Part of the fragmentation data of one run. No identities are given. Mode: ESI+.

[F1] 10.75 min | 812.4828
(611.5604,5%)  (724.0923,6%)  (758.8543,6%)  (802.5192,6%)  (803.7410,6%)  (804.2862,6%)  (804.8697,6%)  (807.5716,7%)  (807.7331,6%)  (807.9299,6%)  (808.0338,6%)  (808.4741,7%)  (809.4326,7%)  (809.4916,8%)  (809.7484,6%)  (810.0657,6%)  (810.2560,7%)  (810.3765,6%)  (810.4611,10%)  (810.5421,8%)  (810.9578,13%)  (812.4895,100%)

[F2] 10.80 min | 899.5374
(678.8246,9%)  (856.7318,8%)  (869.0327,8%)  (875.5933,8%)  (876.0596,8%)  (877.1318,8%)  (878.0799,8%)  (883.5256,8%)  (886.8758,8%)  (890.2753,8%)  (894.4130,8%)  (895.1799,8%)  (896.3903,15%)  (896.7273,9%)  (897.0298,25%)  (897.0971,13%)  (897.2878,9%)  (897.5564,8%)  (897.8432,8%)  (897.9052,10%)  (898.0040,20%)  (899.5438,100%)

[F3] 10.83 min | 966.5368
(536.7841,2%)  (827.1799,2%)  (865.6708,5%)  (887.6117,5%)  (892.0130,5%)  (893.6976,2%)  (913.2568,5%)  (914.3429,3%)  (936.7559,5%)  (937.6636,4%)  (948.8500,2%)  (950.8195,3%)  (955.0480,5%)  (955.1594,4%)  (958.7780,2%)  (960.5619,1%)  (960.6196,6%)  (961.5350,1%)  (963.8694,4%)  (964.6469,8%)  (964.8326,1%)  (966.5381,100%)

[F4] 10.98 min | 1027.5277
(804.3243,11%)  (809.5513,11%)  (900.5659,10%)  (939.8835,7%)  (945.0511,13%)  (971.0462,12%)  (972.4285,12%)  (980.2667,13%)  (981.5185,9%)  (993.8661,12%)  (1007.3140,12%)  (1022.5701,12%)  (1024.2506,11%)  (1024.5784,12%)  (1024.9072,12%)  (1025.0457,13%)  (1025.0962,16%)  (1025.2246,9%)  (1025.4390,8%)  (1025.6058,14%)  (1025.8829,13%)  (1027.5238,100%)

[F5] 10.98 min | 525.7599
(189.0446,6%)  (233.0705,9%)  (277.0986,16%)  (303.1151,7%)  (321.1207,4%)  (392.6880,6%)  (480.2393,14%)  (480.7452,15%)  (502.2554,100%)  (502.7560,60%)  (503.2604,18%)

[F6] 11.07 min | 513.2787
(133.0829,1%)  (177.1110,2%)  (262.1281,2%)  (393.7289,1%)  (420.7578,1%)  (491.2621,1%)  (491.7778,1%)  (505.2924,1%)  (505.7927,1%)  (513.2787,100%)

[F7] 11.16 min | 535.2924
(447.9609,1%)  (484.4620,1%)  (527.3083,5%)  (527.8143,1%)  (533.7101,1%)  (535.2917,100%)

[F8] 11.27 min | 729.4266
(694.7885,9%)  (709.5217,8%)  (719.1418,11%)  (721.9039,9%)  (724.5745,9%)  (724.6835,9%)  (726.1032,9%)  (726.2595,8%)  (726.4608,9%)  (726.6849,8%)  (726.7659,13%)  (726.9645,12%)  (727.0488,11%)  (727.1006,10%)  (727.1591,10%)  (727.2689,9%)  (727.4070,10%)  (727.4565,12%)  (727.6649,16%)  (727.7358,8%)  (727.8708,12%)  (729.4286,100%)

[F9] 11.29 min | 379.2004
(65.0009,1%)  (73.0268,3%)  (89.0604,8%)  (111.0433,6%)  (133.0860,2%)  (145.0147,2%)  (174.0681,4%)  (183.0841,2%)  (189.0458,4%)  (190.0460,1%)  (218.0980,2%)  (233.0703,3%)  (240.1125,4%)  (241.1211,2%)  (260.0843,2%)  (262.1247,3%)  (277.0963,3%)  (284.1404,3%)  (314.6674,1%)  (321.1186,5%)  (350.1732,2%)  (379.2004,100%)

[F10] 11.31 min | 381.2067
(133.0897,1%)  (232.1328,4%)  (243.1272,1%)  (342.3198,2%)  (345.1712,1%)  (367.1916,2%)  (369.2322,2%)  (381.2064,100%)

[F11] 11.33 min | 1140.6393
(866.1388,1%)  (965.5146,1%)  (1028.9390,6%)  (1118.7451,2%)  (1127.6664,1%)  (1132.9812,4%)  (1133.1847,2%)  (1134.7549,1%)  (1136.3176,6%)  (1136.7666,6%)  (1137.0055,1%)  (1137.7708,1%)  (1138.2887,5%)  (1138.6521,2%)  (1138.7203,2%)  (1138.7955,7%)  (1138.8639,8%)  (1138.9542,2%)  (1140.6388,100%)

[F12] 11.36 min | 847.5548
(567.8441,5%)  (660.9910,5%)  (816.6266,5%)  (827.9983,9%)  (829.7518,4%)  (833.0548,5%)  (835.3862,3%)  (840.3448,5%)  (840.8491,6%)  (841.0938,5%)  (843.7879,5%)  (844.7723,10%)  (844.9299,6%)  (845.0264,13%)  (845.1719,10%)  (845.2209,9%)  (845.3309,5%)  (845.4255,6%)  (845.5598,6%)  (845.7059,5%)  (845.9390,5%)  (847.5543,100%)

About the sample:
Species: Mus musculus
Acquired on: 6545 Q-TOF LC/MS
Study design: Bronchoalveolar lavage fluid from mice with or without induced acute respiratory distress syndrome (ARDS) was profiled by untargeted LC-MS/MS. ARDS mice received sham, LPS, or engineered extracellular vesicles (IL4 or IL10) treatments, compared with healthy controls.
Material: bronchoalveolar lavage fluid
Latitude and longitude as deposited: 40.00 N, 83.02 W
Treatment: ARDS, LPS
Health: ARDS
Extract: chloroform-methanol-water (1:3:1)
Project: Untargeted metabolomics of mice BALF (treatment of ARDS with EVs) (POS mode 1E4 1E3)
